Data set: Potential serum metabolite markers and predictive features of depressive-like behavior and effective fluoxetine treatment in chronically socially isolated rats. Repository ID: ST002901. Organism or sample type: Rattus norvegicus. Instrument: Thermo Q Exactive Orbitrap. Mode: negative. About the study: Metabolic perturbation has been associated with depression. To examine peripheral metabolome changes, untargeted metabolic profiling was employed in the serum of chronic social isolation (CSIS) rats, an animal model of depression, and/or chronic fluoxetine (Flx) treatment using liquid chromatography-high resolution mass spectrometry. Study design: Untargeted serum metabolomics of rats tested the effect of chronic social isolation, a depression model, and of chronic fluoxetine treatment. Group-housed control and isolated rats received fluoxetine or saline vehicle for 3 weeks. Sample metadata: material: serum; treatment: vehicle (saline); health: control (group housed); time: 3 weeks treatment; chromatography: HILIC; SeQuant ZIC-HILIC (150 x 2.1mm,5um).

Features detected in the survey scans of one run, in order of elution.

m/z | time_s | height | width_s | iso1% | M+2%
211.9140 | 822 | 1.3e4 | 30 | - | -
240.9112 | 822 | 1.3e4 | 175 | - | -
244.0939 | 822 | 1.2e4 | 23 | - | -
259.1199 | 822 | 1.2e4 | 33 | - | -
121.9454 | 822 | 1.2e4 | 53 | - | -
340.9601 | 822 | 1.1e4 | 17 | - | -
342.9571 | 822 | 1.0e4 | 17 | - | -
213.9111 | 822 | 9.3e3 | 40 | - | -
172.8686 | 822 | 9.1e3 | 20 | - | -
405.0001 | 822 | 8.2e3 | 20 | - | -
258.0387 | 825 | 1.0e5 | 13 | - | -
161.0578 | 825 | 4.4e4 | 20 | - | -
160.8431 | 825 | 2.7e4 | 23 | - | -
135.0312 | 829 | 3.7e5 | 30 | - | -
91.0293 | 829 | 2.8e5 | 27 | - | -
273.1204 | 829 | 1.2e5 | 13 | - | -
180.0788 | 829 | 4.8e4 | 17 | - | -
202.0840 | 829 | 4.7e4 | 13 | - | -
136.0891 | 829 | 3.9e4 | 17 | - | -
232.0942 | 829 | 2.5e4 | 23 | - | -
118.0061 | 829 | 8.7e3 | 145 | - | -
186.0464 | 829 | 8.0e3 | 33 | - | -
333.0592 | 832 | 4.0e5 | 13 | - | -
123.0294 | 832 | 9.4e3 | 79 | - | -
127.0044 | 832 | 8.3e3 | 37 | - | -
75.0090 | 835 | 4.1e5 | 40 | - | -
302.1192 | 835 | 9.2e4 | 13 | - | -
89.0474 | 835 | 8.9e4 | 40 | - | -
302.1155 | 835 | 8.4e4 | 13 | - | -
89.0155 | 835 | 6.6e4 | 36 | - | -
152.9969 | 835 | 6.1e4 | 13 | - | -
202.0421 | 835 | 3.7e4 | 33 | - | -
402.0255 | 835 | 3.4e4 | 13 | - | -
695.1786 | 835 | 2.7e4 | 17 | - | -
243.0275 | 835 | 2.3e4 | 13 | - | -
98.9078 | 835 | 2.1e4 | 33 | - | -
302.2400 | 835 | 1.7e4 | 13 | - | -
112.0417 | 835 | 1.6e4 | 155 | - | -
145.0994 | 835 | 1.1e4 | 46 | - | -
150.9926 | 835 | 1.0e4 | 99 | - | -
78.9191 | 835 | 8.7e3 | 76 | - | -
370.0883 | 839 | 3.8e5 | 20 | 11 | -
346.1273 | 839 | 2.8e5 | 17 | 13 | -
131.0726 | 839 | 1.5e5 | 227 | 9 | -
292.0724 | 839 | 1.2e5 | 17 | - | -
627.1916 | 839 | 1.1e5 | 13 | 16 | -
356.0989 | 839 | 8.9e4 | 13 | - | -
168.0440 | 839 | 7.6e4 | 17 | - | -
816.3076 | 839 | 6.9e4 | 13 | - | -
319.0911 | 839 | 5.9e4 | 20 | - | -
78.9582 | 839 | 5.5e4 | 13 | - | -
75.5269 | 839 | 5.4e4 | 13 | - | -
448.0317 | 839 | 5.1e4 | 20 | - | -
171.0074 | 839 | 3.7e4 | 30 | - | -
294.0692 | 839 | 3.5e4 | 20 | - | -
186.9236 | 839 | 3.0e4 | 20 | - | -
159.8705 | 839 | 2.8e4 | 66 | - | -
243.0768 | 839 | 2.4e4 | 13 | - | -
549.1741 | 839 | 2.3e4 | 13 | - | -
603.2302 | 839 | 2.1e4 | 13 | - | -
188.9214 | 839 | 2.1e4 | 16 | - | -
60.5210 | 839 | 1.8e4 | 13 | - | -
425.9639 | 839 | 1.6e4 | 13 | - | -
165.9068 | 839 | 1.6e4 | 17 | - | -
360.0595 | 839 | 1.4e4 | 20 | - | -
162.0207 | 839 | 1.2e4 | 139 | - | -
190.9248 | 839 | 1.1e4 | 33 | - | -
470.0126 | 839 | 9.9e3 | 20 | - | -
140.0113 | 839 | 9.5e3 | 103 | - | -
160.0229 | 839 | 9.0e3 | 73 | - | -
158.0471 | 839 | 8.9e3 | 26 | - | -
89.0336 | 842 | 6.7e4 | 20 | - | -
438.0755 | 842 | 4.6e4 | 26 | - | -
414.1148 | 842 | 2.1e4 | 23 | - | -
191.9293 | 842 | 1.4e4 | 185 | - | -
94.0055 | 842 | 1.2e4 | 66 | - | -
103.0430 | 842 | 1.0e4 | 30 | - | -
201.0388 | 845 | 5.2e5 | 33 | - | -
135.0312 | 845 | 3.4e5 | 16 | - | -
155.8753 | 845 | 2.1e5 | 76 | - | -
163.9093 | 845 | 3.2e4 | 30 | - | -
195.9928 | 845 | 2.8e4 | 46 | - | -
204.0485 | 845 | 1.9e4 | 33 | - | -
157.8732 | 848 | 1.0e5 | 79 | - | -
661.3060 | 848 | 2.5e4 | 13 | - | -
185.0131 | 848 | 2.4e4 | 36 | - | -
199.0231 | 848 | 1.6e4 | 20 | - | -
482.1022 | 848 | 1.6e4 | 30 | - | -
152.0034 | 848 | 1.6e4 | 46 | - | -
506.0633 | 848 | 1.5e4 | 23 | - | -
240.9468 | 848 | 1.4e4 | 73 | - | -
99.9267 | 848 | 1.1e4 | 56 | - | -
180.9245 | 848 | 1.1e4 | 103 | - | -
153.0316 | 848 | 1.0e4 | 175 | - | -
186.0463 | 848 | 9.2e3 | 30 | - | -
91.0293 | 852 | 2.7e5 | 26 | - | -
71.0139 | 852 | 1.3e5 | 20 | - | -
146.9842 | 852 | 5.8e4 | 115 | - | -
89.0341 | 852 | 5.2e4 | 23 | - | -
89.0161 | 852 | 5.0e4 | 36 | - | -
124.0086 | 852 | 4.6e4 | 53 | - | -
187.0428 | 852 | 3.9e4 | 36 | - | -
89.0089 | 852 | 2.1e4 | 36 | - | -
220.0080 | 852 | 1.8e4 | 43 | - | -
187.0088 | 852 | 1.5e4 | 13 | - | -
154.9486 | 852 | 9.6e3 | 46 | - | -
280.0287 | 852 | 8.9e3 | 30 | - | -
164.0478 | 852 | 8.4e3 | 26 | - | -
164.0364 | 852 | 8.4e3 | 56 | - | -
132.8691 | 855 | 5.0e5 | 69 | - | -
134.8662 | 855 | 3.3e5 | 121 | - | -
237.0554 | 855 | 8.5e4 | 16 | - | -
221.0127 | 855 | 4.9e4 | 36 | - | -
89.0465 | 855 | 4.6e4 | 30 | - | -
178.8813 | 855 | 4.0e4 | 139 | - | -
172.9586 | 855 | 2.9e4 | 46 | - | -
711.8289 | 855 | 2.3e4 | 20 | 64 | -
292.9866 | 855 | 1.9e4 | 46 | - | -
129.0571 | 858 | 3.8e5 | 46 | - | -
89.0024 | 858 | 7.7e4 | 53 | - | -
262.9895 | 858 | 2.0e4 | 26 | - | -
149.0254 | 858 | 1.5e4 | 36 | - | -
218.9638 | 858 | 1.2e4 | 49 | - | -
337.0127 | 858 | 1.2e4 | 46 | - | -
135.0312 | 862 | 2.2e5 | 49 | - | -
116.9085 | 862 | 1.4e5 | 26 | - | -
326.9035 | 862 | 1.4e4 | 49 | - | -
265.1477 | 862 | 1.0e4 | 76 | - | -
173.0940 | 862 | 9.9e3 | 62 | - | -
68.9957 | 862 | 8.2e3 | 116 | - | -
227.1154 | 865 | 2.5e5 | 16 | 11 | -
129.9770 | 865 | 6.7e4 | 99 | - | -
77.0156 | 865 | 1.2e4 | 49 | - | -
101.0254 | 868 | 4.2e5 | 20 | - | -
91.0293 | 868 | 2.5e5 | 56 | - | -
86.0002 | 868 | 1.9e5 | 49 | - | -
294.1127 | 868 | 4.2e4 | 13 | - | -
160.8979 | 868 | 2.7e4 | 134 | - | -
564.3304 | 868 | 9.9e3 | 56 | - | -
61.9883 | 872 | 5.3e5 | 33 | - | -
71.0139 | 872 | 1.3e5 | 76 | - | -
215.0334 | 872 | 6.8e4 | 115 | - | -
243.1714 | 872 | 3.7e4 | 13 | - | -
138.8613 | 872 | 2.4e4 | 201 | - | -
308.9962 | 872 | 9.7e3 | 36 | - | -
269.0254 | 872 | 9.4e3 | 95 | - | -
127.0042 | 872 | 8.1e3 | 62 | - | -
75.0090 | 875 | 4.0e5 | 30 | - | -
126.9372 | 875 | 3.1e5 | 36 | 5 | 73
118.9054 | 875 | 1.6e5 | 89 | - | -
136.8644 | 875 | 1.4e5 | 121 | - | -
129.0207 | 875 | 3.5e4 | 76 | - | -
324.9241 | 875 | 1.6e4 | 53 | - | -
360.9741 | 875 | 1.2e4 | 59 | - | -
293.0490 | 875 | 9.6e3 | 43 | - | -
384.9352 | 875 | 8.7e3 | 59 | - | -
94.0053 | 878 | 1.1e4 | 33 | - | -
124.0164 | 878 | 8.3e3 | 23 | - | -
154.9973 | 878 | 8.3e3 | 26 | - | -
224.0780 | 881 | 1.5e5 | 13 | - | -
268.1037 | 881 | 8.4e4 | 13 | - | -
214.0494 | 881 | 6.3e4 | 16 | - | -
131.0838 | 881 | 2.1e4 | 23 | - | -
216.0462 | 881 | 2.0e4 | 16 | - | -
715.3379 | 881 | 1.3e4 | 16 | - | -
160.0626 | 881 | 8.3e3 | 82 | - | -
197.1050 | 885 | 3.1e4 | 13 | - | -
89.0070 | 888 | 1.7e4 | 76 | - | -
253.1195 | 888 | 1.2e4 | 20 | - | -
258.1458 | 891 | 5.2e4 | 20 | - | -
118.0606 | 891 | 8.6e3 | 23 | - | -
201.1364 | 895 | 3.6e5 | 13 | 7 | -
269.1229 | 895 | 1.6e4 | 23 | - | -
176.8441 | 895 | 8.5e3 | 175 | - | -
235.9264 | 901 | 2.1e5 | 13 | - | -
116.9085 | 901 | 1.6e5 | 39 | - | -
187.8617 | 901 | 4.7e4 | 26 | - | -
352.8533 | 901 | 4.4e4 | 13 | - | -
170.8718 | 901 | 4.0e4 | 72 | - | -
189.8588 | 901 | 3.4e4 | 23 | - | -
128.8794 | 901 | 3.2e4 | 36 | - | -
207.9317 | 901 | 2.2e4 | 13 | - | -
180.9184 | 901 | 2.2e4 | 79 | - | -
112.9387 | 901 | 2.2e4 | 13 | - | -
197.8906 | 901 | 1.6e4 | 26 | - | -
233.9307 | 901 | 1.5e4 | 30 | - | -
183.8490 | 901 | 1.1e4 | 36 | - | -
299.9190 | 901 | 9.4e3 | 62 | - | -
207.9191 | 901 | 9.1e3 | 112 | - | -
185.8461 | 901 | 8.7e3 | 16 | - | -
89.0031 | 904 | 7.3e4 | 33 | - | -
178.9212 | 904 | 7.0e4 | 79 | - | -
203.0055 | 904 | 6.2e4 | 69 | - | -
126.8823 | 904 | 5.5e4 | 26 | - | -
170.8342 | 904 | 3.0e4 | 23 | - | -
172.9950 | 904 | 2.1e4 | 69 | - | -
80.9752 | 904 | 2.1e4 | 418 | - | -
168.8372 | 904 | 1.8e4 | 26 | - | -
379.9960 | 904 | 1.7e4 | 16 | - | -
232.9319 | 904 | 1.7e4 | 20 | - | -
148.9508 | 904 | 1.6e4 | 59 | - | -
294.1792 | 904 | 1.1e4 | 211 | - | -
100.9345 | 904 | 8.6e3 | 56 | - | -
61.9882 | 908 | 5.6e5 | 23 | - | -
129.0570 | 908 | 3.9e5 | 43 | - | -
101.0254 | 908 | 3.8e5 | 39 | - | -
86.0002 | 908 | 1.8e5 | 43 | - | -
274.1409 | 908 | 1.6e5 | 16 | - | -
195.0894 | 908 | 8.2e4 | 13 | - | -
89.0341 | 908 | 5.4e4 | 36 | - | -
226.9665 | 908 | 3.8e4 | 62 | - | -
214.8977 | 908 | 2.9e4 | 23 | - | -
102.9898 | 908 | 2.2e4 | 69 | - | -
148.0450 | 908 | 1.8e4 | 75 | - | -
185.1191 | 908 | 1.7e4 | 260 | - | -
148.9198 | 908 | 1.4e4 | 234 | - | -
112.0167 | 908 | 1.4e4 | 214 | - | -
136.9110 | 908 | 1.4e4 | 95 | - | -
338.9795 | 908 | 1.1e4 | 72 | - | -
244.1303 | 908 | 1.1e4 | 13 | - | -
775.8633 | 908 | 8.6e3 | 43 | - | -
383.0056 | 908 | 8.6e3 | 39 | - | -
78.9191 | 908 | 8.1e3 | 82 | - | -
119.9483 | 911 | 5.4e4 | 112 | - | -
157.0003 | 911 | 4.3e4 | 66 | - | -
144.9605 | 911 | 4.0e4 | 171 | - | -
217.0302 | 911 | 2.3e4 | 112 | - | -
172.8686 | 911 | 2.3e4 | 39 | - | -
121.9454 | 911 | 2.1e4 | 99 | - | -
216.8945 | 911 | 1.7e4 | 36 | - | -
315.0183 | 911 | 1.6e4 | 43 | - | -
406.9669 | 911 | 9.1e3 | 23 | - | -
75.0090 | 914 | 4.0e5 | 30 | - | -
217.1198 | 914 | 7.0e4 | 13 | - | -
223.1093 | 914 | 3.4e4 | 16 | - | -
270.9921 | 914 | 2.9e4 | 66 | - | -
286.1044 | 914 | 2.4e4 | 16 | - | -
100.0050 | 914 | 1.9e4 | 784 | - | -
90.9340 | 914 | 1.5e4 | 224 | - | -
304.9088 | 914 | 1.3e4 | 72 | - | -
94.9815 | 914 | 1.0e4 | 69 | - | -
294.9532 | 914 | 1.0e4 | 66 | - | -
215.0105 | 914 | 8.7e3 | 46 | - | -
130.9848 | 917 | 1.5e5 | 66 | 17 | 16
159.9803 | 917 | 1.2e5 | 66 | - | -
221.0607 | 917 | 1.0e5 | 13 | - | -
214.1316 | 917 | 8.4e4 | 16 | - | -
315.1674 | 917 | 5.5e4 | 16 | - | -
151.0411 | 917 | 2.2e4 | 157 | - | -
120.0138 | 917 | 1.9e4 | 13 | - | -
129.0057 | 917 | 1.4e4 | 69 | - | -
213.9112 | 917 | 1.3e4 | 112 | - | -
175.9696 | 917 | 1.2e4 | 79 | - | -
126.9063 | 917 | 1.0e4 | 112 | - | -
239.0170 | 921 | 3.3e5 | 13 | - | -
243.0238 | 921 | 1.3e5 | 13 | - | -
247.0310 | 921 | 1.2e5 | 13 | - | -
283.1048 | 921 | 9.6e4 | 16 | - | -
254.1124 | 921 | 4.4e4 | 16 | - | -
260.9985 | 921 | 3.4e4 | 13 | - | -
194.1397 | 921 | 3.4e4 | 10 | - | -
241.0128 | 921 | 3.0e4 | 13 | - | -
148.9811 | 921 | 1.8e4 | 108 | - | -
171.9873 | 921 | 1.1e4 | 115 | - | -
208.9615 | 921 | 9.4e3 | 53 | - | -
123.0294 | 921 | 9.1e3 | 69 | - | -
204.0485 | 921 | 8.3e3 | 13 | - | -
174.0028 | 924 | 3.9e5 | 105 | - | -
187.1208 | 924 | 1.1e5 | 13 | - | -
89.0154 | 924 | 5.7e4 | 30 | - | -
131.0839 | 924 | 1.8e4 | 16 | - | -
166.0632 | 924 | 1.7e4 | 36 | - | -
89.0394 | 924 | 1.6e4 | 16 | - | -
306.9994 | 924 | 1.2e4 | 85 | - | -
305.0868 | 924 | 9.1e3 | 13 | - | -
157.0163 | 924 | 8.8e3 | 30 | - | -
271.2277 | 924 | 8.4e3 | 36 | - | -
103.0411 | 927 | 5.8e5 | 201 | - | -
101.0254 | 927 | 3.7e5 | 13 | - | -
122.0737 | 927 | 2.2e4 | 23 | - | -
258.1822 | 927 | 1.5e4 | 16 | - | -
234.9549 | 927 | 1.4e4 | 128 | - | -
272.9589 | 927 | 1.2e4 | 53 | - | -
334.8798 | 927 | 1.2e4 | 36 | - | -
205.0029 | 927 | 1.2e4 | 56 | - | -
232.9757 | 927 | 1.1e4 | 121 | - | -
126.9372 | 931 | 3.4e5 | 56 | - | -
89.0278 | 931 | 3.1e5 | 59 | - | -
146.9398 | 931 | 2.9e5 | 184 | 3 | -
257.1257 | 931 | 4.8e4 | 13 | - | -
197.0229 | 931 | 1.6e4 | 72 | - | -
136.0416 | 931 | 1.3e4 | 102 | - | -
218.9827 | 931 | 9.8e3 | 108 | - | -
123.0214 | 931 | 8.3e3 | 39 | - | -
146.9671 | 934 | 4.1e5 | 105 | - | -
286.1884 | 934 | 8.3e4 | 13 | - | -
172.8311 | 934 | 1.3e4 | 69 | - | -
129.9375 | 934 | 9.9e3 | 79 | - | -
112.0055 | 934 | 9.7e3 | 79 | - | -
118.0173 | 934 | 9.6e3 | 62 | - | -
150.9481 | 934 | 8.1e3 | 39 | - | -
256.9368 | 937 | 1.1e4 | 95 | - | -
302.9422 | 937 | 8.2e3 | 13 | - | -
132.8691 | 940 | 4.4e5 | 13 | - | -
89.0223 | 940 | 3.3e5 | 59 | - | -
302.1469 | 940 | 2.2e5 | 13 | 11 | -
244.1303 | 940 | 8.4e4 | 16 | 10 | -
188.9499 | 940 | 6.2e4 | 128 | - | -
284.1616 | 940 | 2.4e4 | 26 | - | -
175.0063 | 940 | 1.4e4 | 102 | - | -
319.2277 | 940 | 9.3e3 | 112 | - | -
186.9237 | 940 | 8.4e3 | 46 | - | -
129.0571 | 944 | 4.0e5 | 46 | - | -
118.9054 | 944 | 1.6e5 | 49 | - | -
96.9610 | 944 | 1.4e5 | 20 | - | -
71.0139 | 944 | 1.1e5 | 29 | - | -
145.0994 | 944 | 7.5e4 | 20 | - | -
242.0522 | 944 | 4.5e4 | 115 | - | -
73.0296 | 944 | 2.7e4 | 29 | - | -
180.9005 | 944 | 2.5e4 | 121 | - | -
211.9140 | 944 | 2.4e4 | 72 | - | -
238.9500 | 944 | 1.9e4 | 43 | - | -
197.9638 | 944 | 1.8e4 | 102 | - | -
94.9258 | 944 | 1.7e4 | 115 | - | -
200.1413 | 944 | 1.2e4 | 13 | - | -
192.9333 | 944 | 1.2e4 | 178 | - | -
177.0130 | 944 | 9.4e3 | 49 | - | -
152.0364 | 944 | 8.6e3 | 135 | - | -
146.0259 | 944 | 8.5e3 | 52 | - | -
68.9959 | 944 | 8.4e3 | 49 | - | -
147.9431 | 944 | 8.2e3 | 36 | - | -
172.1101 | 947 | 2.5e5 | 13 | - | -
241.9164 | 947 | 9.5e3 | 59 | - | -
80.9172 | 947 | 8.7e3 | 82 | - | -
160.8430 | 950 | 2.4e5 | 29 | - | -
128.9343 | 950 | 2.4e5 | 49 | - | -
162.8401 | 950 | 2.2e5 | 33 | - | -
89.0471 | 950 | 8.0e4 | 20 | - | -
164.8370 | 950 | 6.6e4 | 33 | - | -
187.8617 | 950 | 5.8e4 | 20 | - | -
189.8589 | 950 | 3.8e4 | 16 | - | -
72.9932 | 950 | 3.7e4 | 92 | - | -
159.8797 | 950 | 2.2e4 | 13 | - | -
158.8478 | 950 | 1.6e4 | 33 | - | -
230.1150 | 950 | 1.4e4 | 16 | - | -
118.0605 | 950 | 8.7e3 | 43 | - | -
126.9372 | 954 | 4.0e5 | 46 | - | -
203.1045 | 954 | 8.1e4 | 13 | - | -
202.1205 | 954 | 3.9e4 | 13 | - | -
98.9567 | 954 | 3.1e4 | 29 | - | -
164.9484 | 954 | 2.7e4 | 20 | - | -
194.0828 | 954 | 1.9e4 | 161 | - | -
186.9302 | 954 | 1.5e4 | 16 | - | -
196.8854 | 954 | 1.4e4 | 13 | - | -
208.9742 | 954 | 1.2e4 | 16 | - | -
63.9925 | 954 | 1.1e4 | 20 | - | -
254.9170 | 954 | 1.1e4 | 13 | - | -
187.1208 | 957 | 3.8e5 | 16 | 9 | -
274.1409 | 957 | 3.1e5 | 13 | 10 | -
89.0070 | 957 | 1.8e4 | 26 | - | -
61.9883 | 960 | 5.8e5 | 26 | - | -
137.0364 | 963 | 7.8e4 | 13 | - | -
154.0582 | 967 | 3.7e5 | 13 | - | -
217.0582 | 967 | 2.9e5 | 16 | 5 | -
135.0312 | 967 | 2.7e5 | 56 | - | -
147.0312 | 967 | 2.0e5 | 16 | - | -
128.0366 | 967 | 1.8e5 | 636 | - | -
282.0053 | 967 | 7.2e4 | 13 | - | -
89.0153 | 967 | 7.0e4 | 13 | - | -
89.0336 | 967 | 7.0e4 | 23 | - | -
154.0425 | 967 | 6.9e4 | 13 | - | -
154.0837 | 967 | 6.8e4 | 10 | - | -
154.0755 | 967 | 6.5e4 | 10 | - | -
190.0397 | 967 | 6.3e4 | 20 | - | -
89.0342 | 967 | 5.4e4 | 69 | - | -
129.0207 | 967 | 3.8e4 | 115 | - | -
268.0549 | 967 | 3.7e4 | 13 | - | -
284.0026 | 967 | 3.4e4 | 13 | - | -
248.0511 | 967 | 2.3e4 | 23 | - | -
315.9664 | 967 | 2.2e4 | 10 | - | -
214.0184 | 967 | 2.0e4 | 16 | - | -
127.0413 | 967 | 1.7e4 | 171 | - | -
188.0571 | 967 | 1.5e4 | 23 | - | -
172.0989 | 967 | 1.4e4 | 39 | - | -
116.0447 | 967 | 1.3e4 | 36 | - | -
221.1551 | 967 | 1.3e4 | 23 | - | -
132.0760 | 967 | 1.3e4 | 82 | - | -
119.0264 | 967 | 1.2e4 | 105 | - | -
229.9374 | 967 | 1.0e4 | 23 | - | -
171.0672 | 967 | 9.6e3 | 65 | - | -
196.0548 | 967 | 9.6e3 | 36 | - | -
318.1428 | 970 | 5.0e5 | 13 | - | -
162.0711 | 970 | 4.6e5 | 13 | - | -
222.0501 | 970 | 4.3e5 | 16 | 8 | -
75.0090 | 970 | 4.1e5 | 131 | - | -
118.0425 | 970 | 2.3e5 | 13 | - | -
253.9872 | 970 | 2.3e5 | 13 | - | -
136.0528 | 970 | 2.2e5 | 13 | - | -
340.1247 | 970 | 2.1e5 | 13 | - | -
162.0772 | 970 | 2.0e5 | 13 | - | -
